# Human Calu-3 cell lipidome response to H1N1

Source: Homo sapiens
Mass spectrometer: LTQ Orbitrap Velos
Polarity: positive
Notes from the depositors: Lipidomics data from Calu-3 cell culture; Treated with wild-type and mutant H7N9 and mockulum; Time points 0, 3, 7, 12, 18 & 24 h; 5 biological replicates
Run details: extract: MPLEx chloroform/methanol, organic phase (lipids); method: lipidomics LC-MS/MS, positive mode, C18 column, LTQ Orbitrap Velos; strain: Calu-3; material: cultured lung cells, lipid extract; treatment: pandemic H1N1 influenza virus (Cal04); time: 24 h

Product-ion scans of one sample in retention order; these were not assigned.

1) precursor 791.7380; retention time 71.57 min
<peak mz="229.2044" i="2"/>  <peak mz="509.5456" i="9"/>  <peak mz="523.5345" i="24"/>  <peak mz="535.5354" i="100"/>  <peak mz="537.6227" i="4"/>  <peak mz="549.5740" i="3"/>  <peak mz="563.5521" i="86"/>  <peak mz="564.2274" i="4"/>

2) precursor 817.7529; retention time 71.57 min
<peak mz="95.0844" i="18"/>  <peak mz="97.0999" i="36"/>  <peak mz="109.0996" i="13"/>  <peak mz="111.1154" i="23"/>  <peak mz="135.1148" i="9"/>  <peak mz="184.0706" i="100"/>  <peak mz="185.0745" i="9"/>  <peak mz="229.2127" i="11"/>  <peak mz="257.2435" i="15"/>  <peak mz="817.7468" i="8"/>

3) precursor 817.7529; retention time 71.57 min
<peak mz="293.2941" i="7"/>  <peak mz="321.3511" i="5"/>  <peak mz="535.5554" i="51"/>  <peak mz="543.6288" i="6"/>  <peak mz="549.5381" i="24"/>  <peak mz="561.5542" i="100"/>  <peak mz="563.5822" i="57"/>  <peak mz="575.6421" i="22"/>  <peak mz="589.5951" i="86"/>  <peak mz="799.8303" i="12"/>

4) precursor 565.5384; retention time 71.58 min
<peak mz="95.0843" i="80"/>  <peak mz="96.0877" i="11"/>  <peak mz="97.0999" i="100"/>  <peak mz="98.1032" i="22"/>  <peak mz="109.0997" i="57"/>  <peak mz="111.1153" i="40"/>  <peak mz="112.1182" i="10"/>  <peak mz="121.0994" i="10"/>  <peak mz="123.1152" i="29"/>  <peak mz="137.1306" i="12"/>

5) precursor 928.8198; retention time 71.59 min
<peak mz="95.0843" i="57"/>  <peak mz="109.0997" i="39"/>  <peak mz="121.0995" i="39"/>  <peak mz="135.1149" i="26"/>  <peak mz="341.3001" i="33"/>  <peak mz="579.5258" i="70"/>  <peak mz="605.5412" i="82"/>  <peak mz="627.5248" i="100"/>  <peak mz="629.5411" i="55"/>  <peak mz="655.5559" i="54"/>

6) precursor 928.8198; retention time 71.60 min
<peak mz="577.5448" i="5"/>  <peak mz="579.5659" i="25"/>  <peak mz="603.6301" i="10"/>  <peak mz="605.5734" i="46"/>  <peak mz="627.5309" i="40"/>  <peak mz="629.5826" i="25"/>  <peak mz="631.5808" i="8"/>  <peak mz="655.5999" i="22"/>  <peak mz="893.9410" i="9"/>  <peak mz="911.8666" i="100"/>

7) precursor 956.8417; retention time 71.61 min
<peak mz="95.0843" i="87"/>  <peak mz="109.0997" i="53"/>  <peak mz="121.0996" i="44"/>  <peak mz="123.1152" i="37"/>  <peak mz="606.5447" i="100"/>  <peak mz="607.5479" i="74"/>  <peak mz="654.5443" i="43"/>  <peak mz="655.5494" i="78"/>  <peak mz="656.5590" i="69"/>  <peak mz="657.5639" i="89"/>

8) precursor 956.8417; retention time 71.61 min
<peak mz="605.6222" i="7"/>  <peak mz="606.6052" i="15"/>  <peak mz="607.6177" i="12"/>  <peak mz="654.6155" i="11"/>  <peak mz="655.6270" i="20"/>  <peak mz="656.6149" i="14"/>  <peak mz="657.6360" i="17"/>  <peak mz="921.9183" i="7"/>  <peak mz="938.8844" i="21"/>  <peak mz="939.8965" i="100"/>

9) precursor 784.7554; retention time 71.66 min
<peak mz="184.1373" i="18"/>  <peak mz="468.3997" i="20"/>  <peak mz="486.2905" i="22"/>  <peak mz="542.4153" i="18"/>  <peak mz="587.7171" i="21"/>  <peak mz="642.5699" i="20"/>  <peak mz="697.4800" i="32"/>  <peak mz="722.5098" i="43"/>  <peak mz="738.9746" i="17"/>  <peak mz="766.8964" i="100"/>

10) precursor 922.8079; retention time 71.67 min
<peak mz="312.3271" i="20"/>  <peak mz="582.4504" i="23"/>  <peak mz="587.6130" i="25"/>  <peak mz="612.6669" i="25"/>  <peak mz="626.6832" i="24"/>  <peak mz="640.6236" i="30"/>  <peak mz="641.6542" i="25"/>  <peak mz="650.6761" i="20"/>  <peak mz="666.8823" i="39"/>  <peak mz="904.9410" i="100"/>

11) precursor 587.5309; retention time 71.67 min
<peak mz="95.0844" i="30"/>  <peak mz="97.1000" i="69"/>  <peak mz="109.0997" i="22"/>  <peak mz="111.1154" i="39"/>  <peak mz="121.0995" i="8"/>  <peak mz="123.1152" i="13"/>  <peak mz="125.1307" i="9"/>  <peak mz="135.1148" i="8"/>  <peak mz="137.1305" i="7"/>  <peak mz="587.5318" i="100"/>

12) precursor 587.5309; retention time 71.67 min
<peak mz="149.1346" i="23"/>  <peak mz="205.1998" i="25"/>  <peak mz="289.3226" i="79"/>  <peak mz="305.2972" i="32"/>  <peak mz="307.2793" i="100"/>  <peak mz="319.2680" i="32"/>  <peak mz="321.3812" i="23"/>  <peak mz="529.5582" i="61"/>  <peak mz="531.6253" i="19"/>  <peak mz="569.6190" i="41"/>

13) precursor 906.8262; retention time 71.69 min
<peak mz="95.0843" i="32"/>  <peak mz="184.0705" i="68"/>  <peak mz="578.5132" i="49"/>  <peak mz="579.5173" i="54"/>  <peak mz="604.5295" i="23"/>  <peak mz="605.5370" i="45"/>  <peak mz="606.5442" i="89"/>  <peak mz="607.5483" i="100"/>  <peak mz="632.5610" i="36"/>  <peak mz="633.5635" i="47"/>

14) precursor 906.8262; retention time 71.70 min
<peak mz="577.5903" i="18"/>  <peak mz="578.6130" i="59"/>  <peak mz="579.5853" i="55"/>  <peak mz="604.6239" i="27"/>  <peak mz="605.6057" i="50"/>  <peak mz="606.6077" i="90"/>  <peak mz="607.5973" i="100"/>  <peak mz="632.6114" i="32"/>  <peak mz="633.6310" i="41"/>  <peak mz="889.8663" i="50"/>

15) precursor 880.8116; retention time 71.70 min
<peak mz="95.0843" i="13"/>  <peak mz="109.0996" i="9"/>  <peak mz="184.0704" i="100"/>  <peak mz="577.5104" i="8"/>  <peak mz="578.5140" i="22"/>  <peak mz="579.5186" i="24"/>  <peak mz="580.5291" i="19"/>  <peak mz="581.5331" i="23"/>  <peak mz="606.5428" i="30"/>  <peak mz="607.5476" i="36"/>

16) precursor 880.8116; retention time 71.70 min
<peak mz="552.5646" i="25"/>  <peak mz="553.6378" i="20"/>  <peak mz="578.5699" i="78"/>  <peak mz="579.5597" i="97"/>  <peak mz="580.6007" i="55"/>  <peak mz="581.5607" i="63"/>  <peak mz="605.7007" i="27"/>  <peak mz="606.6285" i="67"/>  <peak mz="607.6007" i="100"/>  <peak mz="863.8065" i="26"/>

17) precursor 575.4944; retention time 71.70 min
<peak mz="93.0687" i="19"/>  <peak mz="95.0843" i="91"/>  <peak mz="97.0999" i="33"/>  <peak mz="109.0997" i="61"/>  <peak mz="121.0995" i="51"/>  <peak mz="123.1152" i="36"/>  <peak mz="135.1149" i="48"/>  <peak mz="137.1305" i="19"/>  <peak mz="149.1302" i="23"/>  <peak mz="575.4944" i="100"/>

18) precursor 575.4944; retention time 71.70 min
<peak mz="137.1264" i="22"/>  <peak mz="149.1069" i="23"/>  <peak mz="219.2110" i="24"/>  <peak mz="237.1684" i="76"/>  <peak mz="263.2383" i="35"/>  <peak mz="265.2488" i="99"/>  <peak mz="313.2672" i="54"/>  <peak mz="319.3201" i="100"/>  <peak mz="339.3574" i="80"/>  <peak mz="501.5049" i="36"/>

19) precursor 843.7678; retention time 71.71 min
<peak mz="95.0843" i="66"/>  <peak mz="97.0999" i="56"/>  <peak mz="109.0997" i="53"/>  <peak mz="111.1152" i="30"/>  <peak mz="123.1152" i="30"/>  <peak mz="135.1147" i="21"/>  <peak mz="184.0704" i="100"/>  <peak mz="531.5052" i="22"/>  <peak mz="587.5318" i="21"/>  <peak mz="843.7671" i="43"/>

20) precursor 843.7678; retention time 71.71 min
<peak mz="527.5770" i="8"/>  <peak mz="531.5432" i="13"/>  <peak mz="561.5764" i="14"/>  <peak mz="563.6683" i="10"/>  <peak mz="587.6139" i="100"/>  <peak mz="589.7217" i="16"/>  <peak mz="601.5291" i="55"/>  <peak mz="615.6491" i="11"/>  <peak mz="769.8462" i="13"/>  <peak mz="825.7810" i="28"/>

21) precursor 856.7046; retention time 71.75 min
<peak mz="184.0414" i="100"/>  <peak mz="503.8827" i="11"/>  <peak mz="515.5500" i="8"/>  <peak mz="571.3987" i="7"/>  <peak mz="572.3523" i="4"/>  <peak mz="592.6152" i="9"/>  <peak mz="600.4374" i="15"/>  <peak mz="615.0494" i="6"/>  <peak mz="674.0370" i="4"/>  <peak mz="838.5339" i="41"/>

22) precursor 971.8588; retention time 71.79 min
<peak mz="618.4710" i="41"/>  <peak mz="629.9092" i="36"/>  <peak mz="641.6487" i="41"/>  <peak mz="671.5402" i="39"/>  <peak mz="689.4803" i="32"/>  <peak mz="819.9117" i="30"/>  <peak mz="913.4135" i="38"/>  <peak mz="935.9723" i="32"/>  <peak mz="953.9258" i="57"/>  <peak mz="954.8230" i="100"/>

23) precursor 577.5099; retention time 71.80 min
<peak mz="95.0843" i="86"/>  <peak mz="97.1000" i="40"/>  <peak mz="109.0998" i="62"/>  <peak mz="111.1154" i="17"/>  <peak mz="121.0995" i="32"/>  <peak mz="123.1152" i="31"/>  <peak mz="135.1149" i="32"/>  <peak mz="239.2334" i="18"/>  <peak mz="265.2489" i="27"/>  <peak mz="577.5106" i="100"/>

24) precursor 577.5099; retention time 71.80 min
<peak mz="135.0553" i="9"/>  <peak mz="137.0805" i="6"/>  <peak mz="149.0711" i="6"/>  <peak mz="165.1092" i="6"/>  <peak mz="239.1974" i="48"/>  <peak mz="247.2013" i="23"/>  <peak mz="265.2154" i="100"/>  <peak mz="313.2504" i="26"/>  <peak mz="321.2883" i="22"/>  <peak mz="503.4977" i="14"/>

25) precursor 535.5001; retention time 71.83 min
<peak mz="123.0580" i="49"/>  <peak mz="137.0809" i="24"/>  <peak mz="141.1132" i="34"/>  <peak mz="155.0590" i="29"/>  <peak mz="225.1385" i="70"/>  <peak mz="237.2793" i="53"/>  <peak mz="281.2928" i="100"/>  <peak mz="289.3045" i="35"/>  <peak mz="295.3146" i="28"/>  <peak mz="307.3026" i="87"/>

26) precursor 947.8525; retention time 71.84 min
<peak mz="577.5341" i="23"/>  <peak mz="602.6895" i="16"/>  <peak mz="603.6846" i="54"/>  <peak mz="605.6508" i="100"/>  <peak mz="633.8947" i="19"/>  <peak mz="644.5453" i="15"/>  <peak mz="665.4778" i="53"/>  <peak mz="887.7252" i="29"/>  <peak mz="928.9883" i="22"/>  <peak mz="930.2681" i="47"/>

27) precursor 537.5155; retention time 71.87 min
<peak mz="141.1706" i="13"/>  <peak mz="155.1097" i="32"/>  <peak mz="169.2110" i="25"/>  <peak mz="207.1118" i="5"/>  <peak mz="225.2438" i="31"/>  <peak mz="257.2246" i="5"/>  <peak mz="263.2327" i="31"/>  <peak mz="281.2278" i="100"/>  <peak mz="297.3135" i="44"/>  <peak mz="319.3804" i="4"/>

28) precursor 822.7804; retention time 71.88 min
<peak mz="184.1367" i="12"/>  <peak mz="521.5483" i="20"/>  <peak mz="523.5150" i="100"/>  <peak mz="536.7168" i="13"/>  <peak mz="549.5782" i="91"/>  <peak mz="551.5657" i="60"/>  <peak mz="563.5813" i="12"/>  <peak mz="577.7502" i="25"/>  <peak mz="701.7832" i="16"/>  <peak mz="805.9069" i="24"/>

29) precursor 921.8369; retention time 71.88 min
<peak mz="589.6787" i="73"/>  <peak mz="591.6826" i="21"/>  <peak mz="592.7853" i="51"/>  <peak mz="593.6080" i="31"/>  <peak mz="638.4448" i="26"/>  <peak mz="639.5923" i="100"/>  <peak mz="653.6626" i="56"/>  <peak mz="655.7119" i="18"/>  <peak mz="667.6913" i="17"/>  <peak mz="903.9629" i="35"/>

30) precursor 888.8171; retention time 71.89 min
<peak mz="95.0844" i="87"/>  <peak mz="97.1001" i="40"/>  <peak mz="109.0999" i="71"/>  <peak mz="111.1153" i="28"/>  <peak mz="121.0994" i="31"/>  <peak mz="123.1153" i="30"/>  <peak mz="184.0708" i="100"/>  <peak mz="558.5286" i="25"/>  <peak mz="604.5248" i="26"/>  <peak mz="632.5631" i="30"/>

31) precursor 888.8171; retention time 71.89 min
<peak mz="530.5934" i="11"/>  <peak mz="558.6039" i="12"/>  <peak mz="578.6276" i="9"/>  <peak mz="603.7146" i="33"/>  <peak mz="604.6057" i="99"/>  <peak mz="605.5738" i="23"/>  <peak mz="606.6111" i="26"/>  <peak mz="631.6426" i="23"/>  <peak mz="632.5971" i="100"/>  <peak mz="870.9231" i="45"/>

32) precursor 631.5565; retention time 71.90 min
<peak mz="95.0844" i="89"/>  <peak mz="97.1000" i="54"/>  <peak mz="109.0998" i="66"/>  <peak mz="111.1154" i="25"/>  <peak mz="121.0996" i="50"/>  <peak mz="123.1152" i="31"/>  <peak mz="135.1150" i="51"/>  <peak mz="149.1304" i="25"/>  <peak mz="293.2798" i="23"/>  <peak mz="631.5571" i="100"/>

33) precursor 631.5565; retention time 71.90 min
<peak mz="247.1423" i="22"/>  <peak mz="265.1671" i="76"/>  <peak mz="275.1775" i="24"/>  <peak mz="293.2556" i="100"/>  <peak mz="321.2340" i="26"/>  <peak mz="347.2976" i="15"/>  <peak mz="349.3239" i="36"/>  <peak mz="367.2924" i="18"/>  <peak mz="557.5760" i="37"/>  <peak mz="575.5332" i="17"/>

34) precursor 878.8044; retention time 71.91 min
<peak mz="95.0843" i="22"/>  <peak mz="97.0999" i="11"/>  <peak mz="109.0997" i="16"/>  <peak mz="123.1152" i="12"/>  <peak mz="239.2328" i="11"/>  <peak mz="265.2488" i="16"/>  <peak mz="551.4937" i="11"/>  <peak mz="577.5100" i="99"/>  <peak mz="579.5261" i="100"/>  <peak mz="605.5421" i="95"/>

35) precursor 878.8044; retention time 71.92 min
<peak mz="549.6089" i="3"/>  <peak mz="551.5514" i="11"/>  <peak mz="576.9984" i="2"/>  <peak mz="577.6171" i="100"/>  <peak mz="578.5051" i="2"/>  <peak mz="579.5917" i="94"/>  <peak mz="605.5994" i="83"/>  <peak mz="607.6237" i="5"/>  <peak mz="861.8219" i="13"/>

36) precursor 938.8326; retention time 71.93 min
<peak mz="589.5671" i="12"/>  <peak mz="591.6021" i="14"/>  <peak mz="592.6740" i="30"/>  <peak mz="593.5892" i="30"/>  <peak mz="639.6556" i="10"/>  <peak mz="652.6401" i="7"/>  <peak mz="653.6357" i="9"/>  <peak mz="654.6263" i="11"/>  <peak mz="655.5793" i="5"/>  <peak mz="921.9469" i="100"/>

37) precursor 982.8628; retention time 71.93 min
<peak mz="95.0843" i="67"/>  <peak mz="97.0999" i="22"/>  <peak mz="109.0997" i="44"/>  <peak mz="121.0994" i="37"/>  <peak mz="123.1151" i="29"/>  <peak mz="135.1148" i="29"/>  <peak mz="265.2485" i="27"/>  <peak mz="601.5097" i="75"/>  <peak mz="683.5870" i="100"/>  <peak mz="685.6020" i="91"/>

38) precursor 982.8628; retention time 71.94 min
<peak mz="574.6244" i="12"/>  <peak mz="601.6019" i="52"/>  <peak mz="602.2516" i="12"/>  <peak mz="629.6722" i="12"/>  <peak mz="657.5287" i="14"/>  <peak mz="683.6837" i="92"/>  <peak mz="685.6642" i="25"/>  <peak mz="947.8954" i="14"/>  <peak mz="965.3837" i="36"/>  <peak mz="966.0261" i="100"/>

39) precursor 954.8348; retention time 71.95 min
<peak mz="549.4653" i="15"/>  <peak mz="607.6382" i="100"/>  <peak mz="633.8017" i="28"/>  <peak mz="653.5960" i="41"/>  <peak mz="699.9811" i="18"/>  <peak mz="868.7747" i="19"/>  <peak mz="896.6353" i="13"/>  <peak mz="908.8889" i="11"/>  <peak mz="937.0931" i="54"/>  <peak mz="937.9847" i="43"/>

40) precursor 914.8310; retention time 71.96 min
<peak mz="95.0843" i="75"/>  <peak mz="97.1001" i="44"/>  <peak mz="109.0998" i="59"/>  <peak mz="111.1152" i="23"/>  <peak mz="121.0992" i="19"/>  <peak mz="123.1150" i="40"/>  <peak mz="135.1148" i="24"/>  <peak mz="184.0705" i="100"/>  <peak mz="574.5187" i="36"/>  <peak mz="630.5339" i="22"/>

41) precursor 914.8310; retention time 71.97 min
<peak mz="601.6399" i="41"/>  <peak mz="602.6212" i="42"/>  <peak mz="629.5599" i="55"/>  <peak mz="630.5712" i="97"/>  <peak mz="631.6769" i="57"/>  <peak mz="632.6829" i="100"/>  <peak mz="657.6853" i="37"/>  <peak mz="658.6222" i="83"/>  <peak mz="896.8710" i="88"/>  <peak mz="897.8521" i="95"/>

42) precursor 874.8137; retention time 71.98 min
<peak mz="95.0843" i="16"/>  <peak mz="109.0999" i="10"/>  <peak mz="184.0705" i="100"/>  <peak mz="185.0741" i="20"/>  <peak mz="186.0744" i="7"/>  <peak mz="265.2480" i="6"/>  <peak mz="575.4945" i="44"/>  <peak mz="577.5099" i="26"/>  <peak mz="601.5099" i="24"/>  <peak mz="603.5253" i="15"/>

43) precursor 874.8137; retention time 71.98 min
<peak mz="578.7744" i="51"/>  <peak mz="591.5473" i="41"/>  <peak mz="632.6051" i="51"/>  <peak mz="762.8955" i="70"/>  <peak mz="801.7848" i="46"/>  <peak mz="811.0518" i="35"/>  <peak mz="819.0343" i="41"/>  <peak mz="841.1024" i="51"/>  <peak mz="856.8706" i="100"/>  <peak mz="857.8459" i="40"/>

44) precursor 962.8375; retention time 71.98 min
<peak mz="95.0845" i="16"/>  <peak mz="97.1003" i="12"/>  <peak mz="100.1109" i="23"/>  <peak mz="311.2903" i="100"/>  <peak mz="333.4011" i="11"/>  <peak mz="635.5349" i="10"/>  <peak mz="653.5356" i="13"/>  <peak mz="679.5508" i="13"/>  <peak mz="680.5552" i="24"/>  <peak mz="922.9778" i="11"/>

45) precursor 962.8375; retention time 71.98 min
<peak mz="625.5646" i="30"/>  <peak mz="651.8538" i="67"/>  <peak mz="652.8127" i="48"/>  <peak mz="653.5804" i="34"/>  <peak mz="677.5500" i="42"/>  <peak mz="679.6849" i="100"/>  <peak mz="680.6873" i="96"/>  <peak mz="681.6798" i="50"/>  <peak mz="707.7236" i="35"/>  <peak mz="945.9940" i="38"/>

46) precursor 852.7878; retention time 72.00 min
<peak mz="198.1261" i="31"/>  <peak mz="535.7471" i="67"/>  <peak mz="536.5526" i="100"/>  <peak mz="577.6302" i="44"/>  <peak mz="592.7670" i="83"/>  <peak mz="599.6370" i="31"/>  <peak mz="655.5551" i="30"/>  <peak mz="731.7885" i="17"/>  <peak mz="762.3107" i="77"/>  <peak mz="819.4792" i="29"/>

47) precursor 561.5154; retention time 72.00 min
<peak mz="95.0842" i="26"/>  <peak mz="97.1000" i="37"/>  <peak mz="109.0997" i="21"/>  <peak mz="111.1152" i="19"/>  <peak mz="121.0996" i="10"/>  <peak mz="123.1151" i="12"/>  <peak mz="135.1149" i="10"/>  <peak mz="245.2232" i="8"/>  <peak mz="263.2327" i="14"/>  <peak mz="561.5190" i="100"/>

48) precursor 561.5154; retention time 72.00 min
<peak mz="191.1798" i="37"/>  <peak mz="225.2697" i="40"/>  <peak mz="237.2998" i="36"/>  <peak mz="245.3024" i="100"/>  <peak mz="263.3209" i="76"/>  <peak mz="279.2997" i="32"/>  <peak mz="281.2994" i="70"/>  <peak mz="305.2773" i="30"/>  <peak mz="307.3615" i="44"/>  <peak mz="319.2798" i="28"/>

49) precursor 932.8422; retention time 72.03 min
<peak mz="95.0843" i="56"/>  <peak mz="109.0997" i="39"/>  <peak mz="604.5290" i="37"/>  <peak mz="605.5347" i="46"/>  <peak mz="606.5447" i="34"/>  <peak mz="607.5482" i="34"/>  <peak mz="630.5433" i="43"/>  <peak mz="631.5518" i="58"/>  <peak mz="632.5596" i="65"/>  <peak mz="633.5645" i="100"/>

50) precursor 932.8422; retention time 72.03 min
<peak mz="603.5692" i="25"/>  <peak mz="604.5709" i="37"/>  <peak mz="605.6043" i="51"/>  <peak mz="606.6068" i="38"/>  <peak mz="607.5983" i="40"/>  <peak mz="630.5986" i="44"/>  <peak mz="631.6104" i="66"/>  <peak mz="632.6207" i="61"/>  <peak mz="633.6153" i="74"/>  <peak mz="915.8746" i="100"/>

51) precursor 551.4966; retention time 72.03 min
<peak mz="95.0843" i="84"/>  <peak mz="97.0999" i="31"/>  <peak mz="109.0997" i="58"/>  <peak mz="111.1151" i="9"/>  <peak mz="123.1151" i="33"/>  <peak mz="137.1306" i="14"/>  <peak mz="151.1457" i="6"/>  <peak mz="239.2333" i="28"/>  <peak mz="495.2606" i="8"/>  <peak mz="551.4935" i="100"/>

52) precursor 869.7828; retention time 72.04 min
<peak mz="95.0843" i="13"/>  <peak mz="184.0704" i="19"/>  <peak mz="203.1763" i="37"/>  <peak mz="217.1917" i="23"/>  <peak mz="297.2534" i="26"/>  <peak mz="313.2695" i="13"/>  <peak mz="315.2635" i="100"/>  <peak mz="537.5163" i="19"/>  <peak mz="613.5469" i="14"/>  <peak mz="869.7785" i="12"/>

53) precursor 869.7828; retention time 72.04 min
<peak mz="315.2455" i="17"/>  <peak mz="371.3040" i="7"/>  <peak mz="537.5803" i="100"/>  <peak mz="599.6041" i="6"/>  <peak mz="601.5523" i="5"/>  <peak mz="613.6143" i="76"/>  <peak mz="627.6036" i="27"/>  <peak mz="629.6151" i="31"/>  <peak mz="641.6761" i="6"/>  <peak mz="851.8185" i="21"/>

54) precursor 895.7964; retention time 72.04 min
<peak mz="95.0843" i="35"/>  <peak mz="97.0999" i="18"/>  <peak mz="109.0997" i="23"/>  <peak mz="121.0995" i="26"/>  <peak mz="133.0993" i="26"/>  <peak mz="135.1149" i="18"/>  <peak mz="203.1763" i="42"/>  <peak mz="217.1920" i="29"/>  <peak mz="297.2535" i="24"/>  <peak mz="315.2637" i="100"/>

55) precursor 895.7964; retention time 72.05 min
<peak mz="315.2158" i="16"/>  <peak mz="371.2760" i="5"/>  <peak mz="563.5493" i="100"/>  <peak mz="565.6354" i="6"/>  <peak mz="613.6223" i="54"/>  <peak mz="627.5657" i="5"/>  <peak mz="639.6047" i="20"/>  <peak mz="653.5579" i="35"/>  <peak mz="655.6165" i="29"/>  <peak mz="877.8578" i="20"/>

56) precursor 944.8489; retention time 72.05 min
<peak mz="95.0843" i="27"/>  <peak mz="97.0999" i="14"/>  <peak mz="109.0997" i="19"/>  <peak mz="121.0994" i="16"/>  <peak mz="135.1147" i="15"/>  <peak mz="265.2487" i="19"/>  <peak mz="603.5253" i="29"/>  <peak mz="617.5413" i="48"/>  <peak mz="631.5560" i="41"/>  <peak mz="645.5721" i="100"/>

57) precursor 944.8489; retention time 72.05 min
<peak mz="589.5574" i="20"/>  <peak mz="603.6612" i="21"/>  <peak mz="611.8331" i="16"/>  <peak mz="615.8121" i="18"/>  <peak mz="617.7076" i="48"/>  <peak mz="631.6445" i="41"/>  <peak mz="645.6210" i="100"/>  <peak mz="661.6635" i="16"/>  <peak mz="671.7863" i="24"/>  <peak mz="927.9524" i="74"/>

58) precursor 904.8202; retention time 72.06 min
<peak mz="95.0843" i="29"/>  <peak mz="97.0998" i="13"/>  <peak mz="109.0997" i="22"/>  <peak mz="265.2487" i="18"/>  <peak mz="577.5107" i="26"/>  <peak mz="579.5261" i="30"/>  <peak mz="603.5252" i="82"/>  <peak mz="605.5411" i="100"/>  <peak mz="607.5560" i="22"/>  <peak mz="631.5558" i="39"/>

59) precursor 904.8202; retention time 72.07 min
<peak mz="575.6318" i="12"/>  <peak mz="577.6313" i="24"/>  <peak mz="579.5662" i="29"/>  <peak mz="603.5998" i="69"/>  <peak mz="605.5848" i="100"/>  <peak mz="607.6084" i="23"/>  <peak mz="631.5800" i="29"/>  <peak mz="633.6586" i="8"/>  <peak mz="661.7012" i="3"/>  <peak mz="887.8993" i="24"/>

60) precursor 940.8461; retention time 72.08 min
<peak mz="95.0843" i="55"/>  <peak mz="97.0998" i="23"/>  <peak mz="109.0996" i="34"/>  <peak mz="121.0993" i="30"/>  <peak mz="123.1150" i="19"/>  <peak mz="135.1150" i="19"/>  <peak mz="184.0706" i="100"/>  <peak mz="289.2470" i="17"/>  <peak mz="656.5603" i="30"/>  <peak mz="684.5903" i="28"/>

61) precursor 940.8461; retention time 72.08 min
<peak mz="602.6400" i="16"/>  <peak mz="613.6985" i="20"/>  <peak mz="655.7117" i="34"/>  <peak mz="656.6509" i="71"/>  <peak mz="657.6163" i="26"/>  <peak mz="658.6464" i="33"/>  <peak mz="659.6870" i="41"/>  <peak mz="684.7667" i="39"/>  <peak mz="922.8113" i="100"/>  <peak mz="923.9186" i="42"/>

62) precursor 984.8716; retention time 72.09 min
<peak mz="629.6513" i="10"/>  <peak mz="656.6309" i="8"/>  <peak mz="683.5687" i="10"/>  <peak mz="684.7888" i="17"/>  <peak mz="685.6720" i="18"/>  <peak mz="686.7017" i="10"/>  <peak mz="687.7680" i="9"/>  <peak mz="949.9017" i="10"/>  <peak mz="966.9800" i="38"/>  <peak mz="967.8696" i="100"/>

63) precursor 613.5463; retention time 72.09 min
<peak mz="91.0533" i="51"/>  <peak mz="93.0687" i="62"/>  <peak mz="95.0842" i="100"/>  <peak mz="97.1000" i="84"/>  <peak mz="105.0685" i="74"/>  <peak mz="109.0996" i="46"/>  <peak mz="119.0839" i="68"/>  <peak mz="121.0993" i="82"/>  <peak mz="135.1150" i="63"/>  <peak mz="315.2615" i="46"/>

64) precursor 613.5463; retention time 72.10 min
<peak mz="187.1494" i="22"/>  <peak mz="249.1405" i="13"/>  <peak mz="297.2534" i="100"/>  <peak mz="315.2703" i="29"/>  <peak mz="327.3840" i="15"/>  <peak mz="345.3776" i="24"/>  <peak mz="353.4119" i="40"/>  <peak mz="371.3532" i="83"/>  <peak mz="373.3872" i="46"/>  <peak mz="539.6100" i="11"/>

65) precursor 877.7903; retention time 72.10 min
<peak mz="95.0843" i="21"/>  <peak mz="109.0997" i="18"/>  <peak mz="121.0995" i="11"/>  <peak mz="135.1149" i="10"/>  <peak mz="265.2490" i="14"/>  <peak mz="577.5094" i="49"/>  <peak mz="578.5142" i="100"/>  <peak mz="603.5248" i="17"/>  <peak mz="604.5293" i="47"/>  <peak mz="877.7859" i="10"/>

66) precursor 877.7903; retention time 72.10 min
<peak mz="535.4168" i="49"/>  <peak mz="551.4352" i="53"/>  <peak mz="577.5611" i="45"/>  <peak mz="578.6313" i="100"/>  <peak mz="594.5707" i="44"/>  <peak mz="603.6566" i="87"/>  <peak mz="605.7370" i="46"/>  <peak mz="822.3556" i="71"/>  <peak mz="859.7262" i="46"/>  <peak mz="860.9047" i="69"/>

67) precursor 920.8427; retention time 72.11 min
<peak mz="95.0844" i="58"/>  <peak mz="97.0999" i="45"/>  <peak mz="109.0999" i="44"/>  <peak mz="592.5275" i="50"/>  <peak mz="606.5433" i="58"/>  <peak mz="607.5482" i="59"/>  <peak mz="619.5500" i="63"/>  <peak mz="620.5589" i="88"/>  <peak mz="621.5621" i="100"/>  <peak mz="647.5775" i="50"/>

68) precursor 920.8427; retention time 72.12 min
<peak mz="592.5947" i="48"/>  <peak mz="593.5702" i="49"/>  <peak mz="606.6015" i="64"/>  <peak mz="607.6671" i="66"/>  <peak mz="618.6108" i="55"/>  <peak mz="619.6445" i="82"/>  <peak mz="620.6038" i="88"/>  <peak mz="621.5958" i="100"/>  <peak mz="647.6702" i="47"/>  <peak mz="903.8374" i="84"/>

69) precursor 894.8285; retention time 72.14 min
<peak mz="565.6419" i="100"/>  <peak mz="580.5742" i="34"/>  <peak mz="593.6303" i="46"/>  <peak mz="595.6475" i="41"/>  <peak mz="611.6901" i="40"/>  <peak mz="620.5455" i="55"/>  <peak mz="621.6646" i="36"/>  <peak mz="627.5533" i="30"/>  <peak mz="639.7302" i="59"/>  <peak mz="877.8715" i="84"/>

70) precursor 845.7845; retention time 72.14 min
<peak mz="95.0843" i="35"/>  <peak mz="97.0999" i="70"/>  <peak mz="109.0997" i="23"/>  <peak mz="111.1153" i="33"/>  <peak mz="121.0995" i="17"/>  <peak mz="123.1152" i="11"/>  <peak mz="135.1149" i="19"/>  <peak mz="149.1302" i="12"/>  <peak mz="184.0705" i="100"/>  <peak mz="257.2436" i="22"/>

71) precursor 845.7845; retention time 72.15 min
<peak mz="321.3992" i="17"/>  <peak mz="341.2128" i="33"/>  <peak mz="533.4010" i="30"/>  <peak mz="563.5396" i="67"/>  <peak mz="589.6200" i="100"/>  <peak mz="603.4567" i="33"/>  <peak mz="634.5730" i="23"/>  <peak mz="677.7527" i="26"/>  <peak mz="769.8158" i="24"/>  <peak mz="821.8357" i="37"/>

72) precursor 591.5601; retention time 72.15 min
<peak mz="95.0843" i="45"/>  <peak mz="97.0999" i="100"/>  <peak mz="98.1032" i="22"/>  <peak mz="109.0998" i="31"/>  <peak mz="111.1153" i="47"/>  <peak mz="112.1187" i="11"/>  <peak mz="121.0995" i="17"/>  <peak mz="123.1152" i="17"/>  <peak mz="135.1149" i="16"/>  <peak mz="149.1303" i="10"/>

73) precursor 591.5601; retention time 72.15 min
<peak mz="135.1186" i="18"/>  <peak mz="137.0566" i="14"/>  <peak mz="149.0513" i="14"/>  <peak mz="265.2196" i="19"/>  <peak mz="289.2631" i="42"/>  <peak mz="290.2636" i="50"/>  <peak mz="291.3339" i="18"/>  <peak mz="307.2296" i="92"/>  <peak mz="308.2712" i="100"/>  <peak mz="309.3474" i="27"/>

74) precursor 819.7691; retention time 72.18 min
<peak mz="95.0846" i="8"/>  <peak mz="97.0998" i="36"/>  <peak mz="109.0998" i="7"/>  <peak mz="111.1153" i="23"/>  <peak mz="123.1149" i="5"/>  <peak mz="184.0701" i="17"/>  <peak mz="257.2438" i="100"/>  <peak mz="313.2707" i="5"/>  <peak mz="551.4909" i="6"/>  <peak mz="563.5316" i="13"/>

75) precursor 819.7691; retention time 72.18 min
<peak mz="537.6190" i="25"/>  <peak mz="551.5385" i="18"/>  <peak mz="563.5774" i="100"/>  <peak mz="577.7156" i="2"/>  <peak mz="591.7197" i="6"/>  <peak mz="810.4060" i="4"/>

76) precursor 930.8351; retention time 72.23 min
<peak mz="603.6439" i="27"/>  <peak mz="605.6053" i="33"/>  <peak mz="607.7362" i="100"/>  <peak mz="629.5903" i="70"/>  <peak mz="631.1149" i="12"/>  <peak mz="631.7717" i="60"/>  <peak mz="633.6884" i="16"/>  <peak mz="657.7413" i="23"/>  <peak mz="661.7875" i="9"/>  <peak mz="913.9246" i="78"/>

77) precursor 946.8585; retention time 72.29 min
<peak mz="576.6095" i="66"/>  <peak mz="591.6630" i="89"/>  <peak mz="639.8633" i="60"/>  <peak mz="646.8049" i="84"/>  <peak mz="661.6138" i="100"/>  <peak mz="663.8126" i="60"/>  <peak mz="676.4589" i="76"/>  <peak mz="708.4943" i="63"/>  <peak mz="902.7922" i="52"/>  <peak mz="928.4905" i="72"/>

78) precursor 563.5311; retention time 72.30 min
<peak mz="95.0842" i="29"/>  <peak mz="97.0999" i="100"/>  <peak mz="109.0996" i="22"/>  <peak mz="111.1153" i="45"/>  <peak mz="121.0995" i="11"/>  <peak mz="123.1153" i="10"/>  <peak mz="125.1309" i="8"/>  <peak mz="135.1146" i="10"/>  <peak mz="265.2490" i="12"/>  <peak mz="563.5308" i="43"/>

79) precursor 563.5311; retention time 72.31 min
<peak mz="137.1805" i="8"/>  <peak mz="141.1807" i="13"/>  <peak mz="169.2034" i="13"/>  <peak mz="205.1677" i="9"/>  <peak mz="225.2281" i="16"/>  <peak mz="263.3278" i="21"/>  <peak mz="265.2950" i="9"/>  <peak mz="281.2757" i="53"/>  <peak mz="307.2973" i="100"/>  <peak mz="323.3472" i="21"/>

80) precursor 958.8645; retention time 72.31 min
<peak mz="95.0843" i="25"/>  <peak mz="97.0999" i="15"/>  <peak mz="109.0997" i="19"/>  <peak mz="121.0994" i="14"/>  <peak mz="135.1148" i="14"/>  <peak mz="265.2486" i="22"/>  <peak mz="577.5101" i="15"/>  <peak mz="603.5251" i="37"/>  <peak mz="631.5563" i="51"/>  <peak mz="659.5869" i="100"/>

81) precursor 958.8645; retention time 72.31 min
<peak mz="575.6227" i="6"/>  <peak mz="577.5538" i="14"/>  <peak mz="603.5658" i="38"/>  <peak mz="631.6033" i="61"/>  <peak mz="657.6449" i="3"/>  <peak mz="659.6338" i="100"/>  <peak mz="685.6034" i="10"/>  <peak mz="687.6243" i="8"/>  <peak mz="941.2036" i="3"/>  <peak mz="941.9120" i="40"/>

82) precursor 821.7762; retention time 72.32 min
<peak mz="538.7723" i="9"/>  <peak mz="539.7251" i="21"/>  <peak mz="552.6321" i="18"/>  <peak mz="553.5060" i="21"/>  <peak mz="563.7584" i="24"/>  <peak mz="564.5591" i="89"/>  <peak mz="565.5330" i="100"/>  <peak mz="578.7373" i="6"/>  <peak mz="579.6770" i="7"/>  <peak mz="593.7986" i="6"/>

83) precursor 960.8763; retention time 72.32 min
<peak mz="95.0843" i="34"/>  <peak mz="109.0997" i="26"/>  <peak mz="135.1147" i="23"/>  <peak mz="604.5280" i="24"/>  <peak mz="605.5325" i="30"/>  <peak mz="632.5606" i="38"/>  <peak mz="633.5629" i="38"/>  <peak mz="659.5859" i="23"/>  <peak mz="660.5911" i="72"/>  <peak mz="661.5928" i="100"/>

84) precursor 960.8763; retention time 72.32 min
<peak mz="564.6752" i="21"/>  <peak mz="604.6483" i="27"/>  <peak mz="631.7827" i="16"/>  <peak mz="632.6239" i="76"/>  <peak mz="633.6566" i="89"/>  <peak mz="634.5439" i="16"/>  <peak mz="660.6973" i="80"/>  <peak mz="661.8220" i="100"/>  <peak mz="943.2883" i="19"/>  <peak mz="944.0244" i="45"/>

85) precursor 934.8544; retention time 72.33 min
<peak mz="95.0842" i="100"/>  <peak mz="97.0998" i="48"/>  <peak mz="109.0997" i="69"/>  <peak mz="111.1154" i="26"/>  <peak mz="121.0995" i="36"/>  <peak mz="123.1151" i="36"/>  <peak mz="135.1148" i="30"/>  <peak mz="184.0703" i="63"/>  <peak mz="634.5737" i="25"/>  <peak mz="635.5772" i="26"/>

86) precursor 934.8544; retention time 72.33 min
<peak mz="578.6133" i="58"/>  <peak mz="579.5835" i="50"/>  <peak mz="606.6663" i="100"/>  <peak mz="607.6221" i="87"/>  <peak mz="633.6708" i="77"/>  <peak mz="634.6580" i="92"/>  <peak mz="635.6202" i="99"/>  <peak mz="660.6847" i="49"/>  <peak mz="661.6412" i="67"/>  <peak mz="917.8691" i="84"/>

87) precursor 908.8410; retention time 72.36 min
<peak mz="95.0844" i="8"/>  <peak mz="109.0996" i="6"/>  <peak mz="184.0704" i="100"/>  <peak mz="581.5329" i="6"/>  <peak mz="606.5436" i="17"/>  <peak mz="607.5482" i="25"/>  <peak mz="608.5592" i="9"/>  <peak mz="609.5626" i="11"/>  <peak mz="634.5742" i="10"/>  <peak mz="635.5791" i="12"/>

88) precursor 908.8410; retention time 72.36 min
<peak mz="579.5823" i="28"/>  <peak mz="580.6078" i="24"/>  <peak mz="581.5842" i="23"/>  <peak mz="605.7031" i="26"/>  <peak mz="606.6223" i="73"/>  <peak mz="607.6062" i="100"/>  <peak mz="608.6210" i="33"/>  <peak mz="609.6429" i="35"/>  <peak mz="634.6445" i="31"/>  <peak mz="635.6459" i="43"/>

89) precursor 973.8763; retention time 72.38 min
<peak mz="369.2783" i="50"/>  <peak mz="551.3853" i="70"/>  <peak mz="645.6036" i="54"/>  <peak mz="774.4153" i="69"/>  <peak mz="830.9669" i="62"/>  <peak mz="914.9552" i="48"/>  <peak mz="935.0314" i="45"/>  <peak mz="936.2596" i="43"/>  <peak mz="956.9041" i="47"/>  <peak mz="964.7203" i="100"/>

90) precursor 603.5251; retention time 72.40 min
<peak mz="95.0844" i="51"/>  <peak mz="97.1000" i="29"/>  <peak mz="109.0998" i="34"/>  <peak mz="111.1154" i="15"/>  <peak mz="121.0996" i="33"/>  <peak mz="123.1152" i="17"/>  <peak mz="135.1150" i="33"/>  <peak mz="149.1304" i="19"/>  <peak mz="265.2489" i="32"/>  <peak mz="603.5258" i="100"/>

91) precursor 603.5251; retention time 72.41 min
<peak mz="135.0983" i="9"/>  <peak mz="149.1299" i="8"/>  <peak mz="247.2641" i="22"/>  <peak mz="265.1801" i="100"/>  <peak mz="291.2567" i="9"/>  <peak mz="313.3325" i="15"/>  <peak mz="321.3055" i="36"/>  <peak mz="339.2273" i="20"/>  <peak mz="347.3410" i="15"/>  <peak mz="529.5424" i="25"/>

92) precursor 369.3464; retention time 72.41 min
<peak mz="95.0843" i="6"/>  <peak mz="109.0998" i="8"/>  <peak mz="135.1149" i="12"/>  <peak mz="147.1148" i="15"/>  <peak mz="149.1303" i="6"/>  <peak mz="161.1302" i="16"/>  <peak mz="175.1456" i="7"/>  <peak mz="243.2071" i="7"/>  <peak mz="259.2384" i="7"/>  <peak mz="369.3465" i="100"/>

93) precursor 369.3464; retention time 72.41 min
<peak mz="135.0355" i="32"/>  <peak mz="147.1787" i="47"/>  <peak mz="161.1859" i="39"/>  <peak mz="189.1722" i="39"/>  <peak mz="215.1844" i="53"/>  <peak mz="233.2060" i="66"/>  <peak mz="243.1900" i="100"/>  <peak mz="257.2472" i="46"/>  <peak mz="259.2556" i="51"/>  <peak mz="287.3477" i="57"/>

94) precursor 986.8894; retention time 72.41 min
<peak mz="95.0843" i="55"/>  <peak mz="109.0999" i="33"/>  <peak mz="121.0992" i="27"/>  <peak mz="135.1147" i="28"/>  <peak mz="265.2494" i="23"/>  <peak mz="603.5211" i="25"/>  <peak mz="604.5283" i="36"/>  <peak mz="605.5321" i="38"/>  <peak mz="686.6057" i="66"/>  <peak mz="687.6086" i="100"/>

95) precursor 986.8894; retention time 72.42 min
<peak mz="602.5837" i="16"/>  <peak mz="603.5978" i="28"/>  <peak mz="604.5957" i="32"/>  <peak mz="605.5978" i="24"/>  <peak mz="685.6946" i="20"/>  <peak mz="686.6967" i="73"/>  <peak mz="687.6741" i="88"/>  <peak mz="689.6885" i="19"/>  <peak mz="969.0886" i="15"/>  <peak mz="969.9551" i="100"/>

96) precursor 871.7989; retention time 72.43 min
<peak mz="95.0843" i="31"/>  <peak mz="97.0999" i="21"/>  <peak mz="109.0997" i="23"/>  <peak mz="111.1152" i="9"/>  <peak mz="121.0994" i="9"/>  <peak mz="123.1153" i="11"/>  <peak mz="135.1148" i="11"/>  <peak mz="137.1307" i="7"/>  <peak mz="184.0704" i="100"/>  <peak mz="185.0740" i="9"/>

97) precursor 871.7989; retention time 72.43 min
<peak mz="527.5525" i="11"/>  <peak mz="563.6346" i="12"/>  <peak mz="587.6178" i="28"/>  <peak mz="589.5861" i="64"/>  <peak mz="591.5784" i="17"/>  <peak mz="601.5502" i="57"/>  <peak mz="603.4752" i="17"/>  <peak mz="615.6311" i="100"/>  <peak mz="629.5879" i="53"/>  <peak mz="853.8291" i="49"/>

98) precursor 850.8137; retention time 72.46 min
<peak mz="539.7197" i="15"/>  <peak mz="551.4816" i="40"/>  <peak mz="552.4908" i="46"/>  <peak mz="568.1279" i="24"/>  <peak mz="577.7050" i="41"/>  <peak mz="578.6595" i="100"/>  <peak mz="580.4225" i="12"/>  <peak mz="642.7371" i="20"/>  <peak mz="753.1537" i="12"/>  <peak mz="834.9504" i="13"/>

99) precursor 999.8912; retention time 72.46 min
<peak mz="368.3596" i="25"/>  <peak mz="475.2194" i="25"/>  <peak mz="529.7233" i="28"/>  <peak mz="633.7076" i="30"/>  <peak mz="690.8841" i="34"/>  <peak mz="924.8235" i="40"/>  <peak mz="925.4237" i="39"/>  <peak mz="967.6553" i="34"/>  <peak mz="981.1687" i="100"/>  <peak mz="981.8815" i="32"/>

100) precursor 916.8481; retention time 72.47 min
<peak mz="586.8053" i="18"/>  <peak mz="603.5505" i="25"/>  <peak mz="604.6491" i="45"/>  <peak mz="631.6652" i="26"/>  <peak mz="632.6899" i="83"/>  <peak mz="634.7760" i="35"/>  <peak mz="659.7201" i="53"/>  <peak mz="660.6028" i="100"/>  <peak mz="688.7550" i="22"/>  <peak mz="898.8973" i="53"/>
